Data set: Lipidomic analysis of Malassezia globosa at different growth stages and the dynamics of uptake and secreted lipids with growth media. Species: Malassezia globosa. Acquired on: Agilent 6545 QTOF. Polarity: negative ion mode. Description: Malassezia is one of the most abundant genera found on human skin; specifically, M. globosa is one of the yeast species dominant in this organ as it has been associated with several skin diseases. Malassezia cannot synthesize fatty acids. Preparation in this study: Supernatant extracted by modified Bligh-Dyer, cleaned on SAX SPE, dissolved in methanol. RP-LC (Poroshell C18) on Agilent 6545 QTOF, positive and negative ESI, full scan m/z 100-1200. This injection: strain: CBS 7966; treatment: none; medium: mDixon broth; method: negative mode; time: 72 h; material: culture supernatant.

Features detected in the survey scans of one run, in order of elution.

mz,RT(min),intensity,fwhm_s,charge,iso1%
203.018,1.32,1.1e3,5,-,-
311.223,1.33,1.3e3,5,-,-
577.376,1.33,1.2e3,2,-,-
313.239,1.34,1.8e3,3,-,-
447.313,1.34,1.3e3,4,-,-
553.314,1.35,9.7e2,3,-,-
923.639,1.36,2.0e3,2,1,70
517.290,1.36,1.2e3,4,-,-
121.041,1.36,9.5e2,6,-,-
468.290,1.37,2.0e3,3,1,38
475.325,1.37,1.6e3,2,-,-
572.327,1.37,1.4e3,3,1,56
544.340,1.37,1.2e3,2,-,-
744.491,1.38,1.5e3,3,1,38
530.212,1.38,1.4e3,3,1,44
909.622,1.38,1.2e3,3,1,84
545.322,1.38,1.1e3,3,-,-
532.238,1.38,1.1e3,2,1,41
772.523,1.38,9.5e2,3,1,69
873.620,1.38,9.3e2,2,1,85
519.331,1.38,2.2e3,3,-,-
887.614,1.38,2.1e3,3,1,86
758.505,1.38,1.7e3,2,1,62
213.150,1.38,1.6e3,3,-,-
504.316,1.38,9.7e2,3,-,-
435.321,1.39,1.6e3,4,-,-
500.300,1.39,1.2e3,3,-,-
438.294,1.39,2.4e3,3,1,23
593.154,1.39,1.2e3,4,1,52
264.967,1.39,1.2e3,1,-,-
435.293,1.40,2.4e3,4,-,-
463.309,1.40,1.2e3,2,-,-
447.278,1.41,9.3e2,2,-,-
119.025,1.41,1.6e3,2,-,-
449.293,1.41,1.6e3,3,-,-
463.272,1.42,2.1e3,4,1,44
459.204,1.42,1.6e3,4,-,-
138.860,1.42,1.2e3,3,-,-
107.025,1.43,1.8e3,9,-,-
109.041,1.43,1.7e3,7,-,-
476.304,1.43,1.5e3,2,-,-
134.037,1.43,1.1e3,2,-,-
509.277,1.45,1.9e3,2,1,23
497.350,1.45,1.1e3,3,1,33
426.267,1.46,1.1e3,2,-,-
249.150,1.46,2.2e3,2,1,27
389.271,1.46,1.8e3,3,-,-
146.965,1.47,1.0e3,6,-,-
169.834,1.49,1.7e3,4,-,-
982.991,1.50,2.0e3,7,-,-
854.579,1.50,1.3e3,4,1,48
106.041,1.51,9.8e2,9,-,-
350.127,1.53,1.0e3,4,-,-
122.036,1.53,9.3e2,4,-,-
365.045,1.54,2.3e3,2,-,-
843.563,1.54,2.3e3,2,1,60
287.224,1.54,2.0e3,4,-,-
508.330,1.54,1.3e3,3,-,-
520.292,1.54,1.3e3,3,-,-
528.311,1.54,1.2e3,3,-,-
985.677,1.54,1.0e3,2,1,72
747.451,1.54,1.8e3,3,1,49
551.284,1.54,1.7e3,3,1,48
139.007,1.54,1.6e3,3,-,-
363.047,1.54,1.5e3,2,-,-
266.183,1.54,1.2e3,2,-,-
909.515,1.54,1.1e3,3,1,62
762.473,1.54,1.1e3,2,-,-
326.188,1.54,1.0e3,4,-,-
571.140,1.54,9.6e2,4,-,-
381.233,1.54,9.4e2,2,-,-
503.264,1.55,2.1e3,3,1,24
606.327,1.55,1.7e3,3,-,-
478.287,1.55,1.6e3,3,-,-
311.224,1.55,1.5e3,5,-,-
337.207,1.55,1.3e3,3,-,-
775.483,1.55,1.3e3,2,1,65
950.598,1.55,1.1e3,2,1,90
548.291,1.55,9.8e2,4,-,-
421.228,1.55,2.0e3,3,-,-
533.174,1.55,1.7e3,3,-,-
522.293,1.55,1.6e3,3,-,-
525.289,1.55,1.5e3,3,-,-
309.175,1.55,1.3e3,2,-,-
598.115,1.55,1.2e3,4,-,-
575.292,1.55,9.7e2,3,-,-
535.173,1.55,9.4e2,3,-,-
761.471,1.56,2.3e3,3,-,-
277.145,1.56,2.3e3,4,1,29
523.291,1.56,2.1e3,4,-,-
896.555,1.56,1.0e3,3,-,-
596.117,1.56,1.3e3,4,-,-
339.329,1.56,1.0e3,4,-,-
521.295,1.56,1.0e3,4,-,-
377.271,1.58,1.6e3,3,-,-
129.020,1.59,1.0e3,4,-,-
215.166,1.59,9.4e2,3,-,-
221.800,1.59,1.1e3,14,-,-
132.013,1.62,1.7e3,14,-,-
203.016,1.62,1.6e3,12,-,-
223.798,1.62,1.6e3,21,-,-
449.293,1.63,2.3e3,3,1,32
202.019,1.64,1.2e3,5,-,-
225.796,1.64,1.4e3,5,-,-
175.022,1.66,9.4e2,5,-,-
449.329,1.66,2.3e3,3,1,33
172.831,1.66,1.9e3,23,-,-
1055.868,1.66,9.9e2,11,-,-
450.328,1.67,1.1e3,3,-,-
116.026,1.68,1.3e3,4,-,-
114.936,1.68,1.1e3,2,-,-
1053.868,1.68,1.1e3,6,-,-
155.874,1.68,1.0e3,5,-,-
161.004,1.69,1.0e3,2,-,-
220.028,1.69,1.1e3,7,-,-
177.017,1.72,1.1e3,5,-,-
132.879,1.73,9.7e2,14,-,-
504.370,1.74,9.5e2,4,-,-
171.831,1.74,1.3e3,11,-,-
167.836,1.75,1.6e3,16,-,-
284.268,1.77,1.4e3,3,-,-
168.836,1.77,2.0e3,16,-,-
180.923,1.77,1.1e3,6,-,-
497.313,1.78,2.0e3,3,1,42
107.025,1.79,1.9e3,2,-,-
607.349,1.79,1.3e3,3,-,-
249.020,1.81,1.0e3,4,-,-
138.860,1.81,9.7e2,9,-,-
221.024,1.81,1.0e3,3,-,-
449.328,1.82,1.6e3,8,-,-
146.965,1.82,1.3e3,2,-,-
255.234,1.82,1.1e3,5,-,-
157.871,1.84,1.2e3,7,-,-
134.036,1.85,9.7e2,3,-,-
479.301,1.86,2.0e3,3,1,51
309.175,1.86,1.0e3,3,-,-
427.264,1.86,1.5e3,3,-,-
229.182,1.86,1.3e3,3,-,-
421.228,1.86,9.5e2,3,-,-
550.303,1.86,9.4e2,3,-,-
339.201,1.87,2.2e3,4,1,36
805.562,1.87,1.8e3,3,1,50
315.255,1.87,1.7e3,4,-,-
438.335,1.87,1.5e3,3,1,19
593.294,1.87,1.4e3,2,-,-
293.180,1.87,1.6e3,2,-,-
265.149,1.87,1.2e3,3,-,-
478.305,1.87,1.2e3,3,-,-
459.274,1.88,1.1e3,4,1,38
109.041,1.89,1.7e3,7,-,-
241.182,1.90,1.2e3,3,-,-
447.313,1.92,2.4e3,4,1,27
982.990,1.93,2.4e3,6,-,-
116.025,1.94,1.9e3,5,-,-
155.874,1.94,1.4e3,3,-,-
220.028,1.94,9.6e2,4,-,-
248.025,1.94,9.6e2,4,-,-
180.923,1.97,1.2e3,2,-,-
449.245,2.00,2.2e3,1,-,-
476.263,2.00,1.5e3,2,-,-
482.302,2.01,2.0e3,5,-,-
327.183,2.01,2.5e3,4,-,-
1219.835,2.01,2.1e3,4,-,-
713.519,2.01,1.5e3,4,1,42
491.211,2.01,1.5e3,3,-,-
719.483,2.01,1.2e3,4,-,-
849.570,2.01,1.2e3,4,-,-
835.573,2.01,1.2e3,3,-,-
689.448,2.01,1.2e3,4,-,-
1629.093,2.01,1.1e3,5,-,-
441.256,2.01,1.0e3,4,-,-
497.293,2.01,1.0e3,4,-,-
353.216,2.01,9.2e2,4,-,-
480.303,2.02,2.5e3,5,-,-
489.185,2.02,2.3e3,3,1,31
533.293,2.02,2.0e3,3,1,51
555.297,2.02,1.8e3,3,1,36
313.166,2.02,1.7e3,2,-,-
1214.822,2.02,1.7e3,4,1,60
1254.865,2.02,1.3e3,3,1,57
1252.864,2.02,1.2e3,4,-,-
549.298,2.02,1.2e3,5,-,-
524.289,2.02,1.1e3,3,-,-
792.569,2.02,1.8e3,3,-,-
462.292,2.02,1.5e3,3,-,-
395.263,2.02,1.3e3,4,-,-
1239.821,2.02,1.2e3,3,-,-
132.923,2.02,1.2e3,3,-,-
338.210,2.02,1.2e3,3,-,-
1209.853,2.02,1.2e3,3,-,-
521.295,2.02,9.4e2,4,-,-
353.201,2.03,2.4e3,5,-,-
532.297,2.03,1.8e3,4,-,-
303.201,2.03,1.8e3,4,-,-
448.308,2.03,1.7e3,3,-,-
826.590,2.03,1.7e3,4,-,-
879.581,2.03,1.5e3,4,1,79
123.012,2.03,1.4e3,4,-,-
368.246,2.03,1.4e3,3,-,-
527.151,2.03,1.3e3,4,-,-
266.152,2.03,1.2e3,5,-,-
831.559,2.03,1.2e3,3,-,-
526.300,2.03,1.1e3,4,-,-
850.575,2.03,1.0e3,4,-,-
554.300,2.03,1.0e3,4,-,-
799.572,2.03,9.5e2,3,1,65
855.586,2.03,9.4e2,3,-,-
381.234,2.04,2.4e3,4,1,35
1182.862,2.04,2.3e3,3,-,-
791.566,2.04,2.2e3,3,-,-
1253.864,2.04,1.9e3,4,-,-
525.288,2.04,1.8e3,4,-,-
542.297,2.04,1.6e3,4,1,36
878.584,2.04,1.1e3,4,-,-
510.293,2.04,1.1e3,3,-,-
130.996,2.04,9.8e2,9,-,-
576.305,2.04,9.3e2,4,-,-
321.212,2.04,2.0e3,4,-,-
477.285,2.04,1.6e3,4,-,-
1220.839,2.04,1.5e3,4,1,31
341.201,2.04,1.3e3,4,-,-
690.451,2.04,1.1e3,3,-,-
1628.090,2.04,1.0e3,4,-,-
550.293,2.05,2.4e3,4,-,-
732.498,2.05,2.4e3,4,1,38
518.351,2.05,2.4e3,3,1,34
851.570,2.05,1.9e3,4,-,-
577.303,2.05,1.7e3,4,-,-
1213.820,2.05,1.7e3,5,-,-
527.300,2.05,1.6e3,5,-,-
881.580,2.05,1.2e3,4,-,-
422.230,2.05,1.1e3,4,1,42
528.301,2.05,1.0e3,3,-,-
492.214,2.05,1.0e3,4,-,-
313.168,2.05,2.3e3,4,-,-
294.183,2.05,1.5e3,4,-,-
425.260,2.05,1.4e3,4,-,-
382.261,2.05,1.3e3,2,-,-
852.602,2.06,1.7e3,2,-,-
514.329,2.06,9.9e2,6,1,48
397.228,2.06,2.1e3,5,-,-
449.246,2.06,1.6e3,2,1,41
157.015,2.06,1.4e3,5,-,-
480.279,2.07,9.5e2,4,-,-
119.025,2.07,1.3e3,2,-,-
369.266,2.07,1.0e3,3,-,-
554.124,2.09,9.3e2,3,-,-
343.287,2.09,1.4e3,2,-,-
523.304,2.10,1.0e3,4,-,-
121.041,2.11,1.1e3,8,-,-
109.041,2.12,1.9e3,6,-,-
447.313,2.15,1.8e3,4,-,-
138.860,2.15,9.6e2,6,-,-
219.029,2.15,1.1e3,4,-,-
179.014,2.15,1.1e3,4,-,-
106.041,2.17,1.3e3,4,-,-
389.272,2.18,9.9e2,3,-,-
284.224,2.21,2.1e3,4,1,32
249.021,2.22,9.3e2,6,-,-
187.004,2.24,9.9e2,4,-,-
180.924,2.25,1.2e3,10,-,-
220.027,2.26,9.8e2,2,-,-
449.328,2.27,2.1e3,4,1,34
243.198,2.28,1.5e3,4,-,-
146.966,2.30,1.1e3,5,-,-
177.017,2.37,1.2e3,17,-,-
171.831,2.38,1.7e3,2,-,-
146.965,2.38,1.2e3,11,-,-
174.828,2.39,1.3e3,4,-,-
157.871,2.39,9.8e2,11,-,-
149.005,2.41,1.1e3,4,-,-
271.228,2.42,2.5e3,4,1,20
243.197,2.42,1.0e3,4,-,-
225.795,2.43,1.3e3,6,-,-
176.020,2.44,1.0e3,6,-,-
179.013,2.46,9.5e2,2,-,-
248.024,2.49,1.0e3,2,-,-
334.240,2.50,1.2e3,4,-,-
178.016,2.50,1.0e3,2,-,-
223.798,2.52,1.7e3,6,-,-
105.018,2.53,1.1e3,4,-,-
326.189,2.53,1.0e3,9,-,-
293.179,2.53,9.6e2,5,-,-
463.344,2.53,9.4e2,4,-,-
838.586,2.56,1.0e3,4,-,-
895.608,2.57,1.3e3,3,1,54
839.587,2.58,1.1e3,4,-,-
246.026,2.59,1.0e3,4,-,-
109.041,2.60,1.3e3,6,-,-
1055.867,2.61,1.1e3,13,-,-
232.013,2.62,9.7e2,3,-,-
1053.869,2.63,1.1e3,5,-,-
146.908,2.64,9.6e2,3,-,-
121.041,2.64,9.5e2,4,-,-
132.013,2.65,2.0e3,8,-,-
171.832,2.65,1.8e3,6,-,-
146.965,2.65,9.4e2,12,-,-
243.197,2.67,1.5e3,4,-,-
255.234,2.68,9.5e2,7,-,-
169.834,2.71,2.4e3,20,-,-
246.027,2.71,1.1e3,2,-,-
129.021,2.71,9.6e2,4,-,-
360.256,2.72,1.5e3,5,1,34
855.583,2.73,2.0e3,5,-,-
293.214,2.74,1.5e3,3,-,-
138.860,2.77,9.4e2,2,-,-
466.290,2.78,2.0e3,4,-,-
177.017,2.82,1.3e3,11,-,-
360.255,2.82,1.0e3,4,-,-
157.015,2.83,1.3e3,7,-,-
114.936,2.84,9.7e2,5,-,-
384.256,2.87,1.6e3,3,-,-
146.966,2.87,1.2e3,6,-,-
455.259,2.87,1.0e3,4,-,-
463.289,2.87,1.7e3,3,-,-
839.571,2.87,1.5e3,2,1,67
293.179,2.89,9.6e2,4,-,-
175.003,2.89,1.1e3,4,-,-
201.023,2.92,1.1e3,3,-,-
116.026,2.93,1.3e3,5,-,-
1055.869,2.96,1.2e3,7,-,-
797.558,2.98,1.3e3,3,-,-
221.024,3.01,1.4e3,2,-,-
255.233,3.01,1.1e3,2,-,-
369.278,3.04,1.7e3,3,-,-
130.996,3.06,1.1e3,5,-,-
854.579,3.07,2.0e3,4,1,47
177.017,3.07,1.2e3,8,-,-
221.799,3.08,1.6e3,3,-,-
342.266,3.08,1.6e3,3,-,-
109.041,3.09,1.3e3,7,-,-
174.024,3.09,9.7e2,5,-,-
105.017,3.12,1.4e3,1,-,-
433.297,3.13,1.2e3,3,-,-
248.024,3.17,9.5e2,7,-,-
225.795,3.18,1.2e3,6,-,-
219.029,3.18,1.1e3,11,-,-
257.213,3.18,1.2e3,3,-,-
207.010,3.19,1.0e3,4,-,-
157.872,3.22,1.1e3,5,-,-
155.874,3.22,1.8e3,2,-,-
221.024,3.26,1.2e3,3,-,-
157.016,3.27,1.4e3,7,-,-
297.244,3.29,1.2e3,5,-,-
269.213,3.29,1.4e3,2,-,-
255.234,3.31,9.8e2,12,-,-
144.021,3.32,1.0e3,3,-,-
167.836,3.33,1.8e3,9,-,-
176.020,3.35,1.1e3,8,-,-
246.027,3.35,9.9e2,6,-,-
119.026,3.36,1.2e3,2,-,-
295.229,3.37,1.5e3,4,-,-
106.041,3.37,1.0e3,2,-,-
177.017,3.39,1.3e3,5,-,-
836.569,3.39,1.2e3,2,1,40
201.022,3.40,1.2e3,4,-,-
187.004,3.42,9.6e2,8,-,-
421.298,3.42,1.8e3,3,-,-
114.936,3.42,9.4e2,4,-,-
161.004,3.43,1.1e3,1,-,-
175.022,3.43,1.4e3,5,-,-
375.292,3.43,1.1e3,4,-,-
180.923,3.46,1.0e3,4,-,-
182.989,3.48,9.8e2,1,-,-
130.996,3.48,1.6e3,3,-,-
221.024,3.48,1.1e3,5,-,-
220.027,3.49,1.4e3,2,-,-
395.293,3.50,1.0e3,5,-,-
312.257,3.54,1.3e3,2,-,-
368.282,3.54,1.2e3,4,-,-
336.256,3.55,2.4e3,5,-,-
179.014,3.55,9.4e2,2,-,-
246.026,3.59,1.1e3,4,-,-
156.014,3.60,1.0e3,1,-,-
436.316,3.60,9.9e2,5,-,-
233.010,3.63,9.9e2,1,-,-
174.007,3.64,1.1e3,6,-,-
362.271,3.65,2.0e3,4,-,-
129.021,3.65,1.3e3,2,-,-
105.017,3.67,1.5e3,4,-,-
249.021,3.67,1.3e3,3,-,-
168.836,3.68,2.4e3,18,-,-
177.017,3.69,1.1e3,7,-,-
295.229,3.70,1.1e3,4,-,-
380.244,3.73,1.4e3,4,-,-
116.025,3.73,1.4e3,2,-,-
219.029,3.73,1.2e3,2,-,-
115.021,3.73,1.1e3,2,-,-
473.098,3.74,1.7e3,4,-,-
313.277,3.74,1.7e3,2,-,-
356.263,3.74,2.1e3,3,1,39
375.251,3.74,2.1e3,3,1,28
311.170,3.74,2.1e3,4,-,-
475.096,3.74,1.6e3,5,-,-
426.268,3.74,1.5e3,3,-,-
107.025,3.74,1.3e3,5,-,-
425.269,3.74,1.1e3,4,-,-
348.233,3.75,1.6e3,4,1,29
139.007,3.75,1.5e3,3,-,-
426.249,3.75,1.4e3,3,-,-
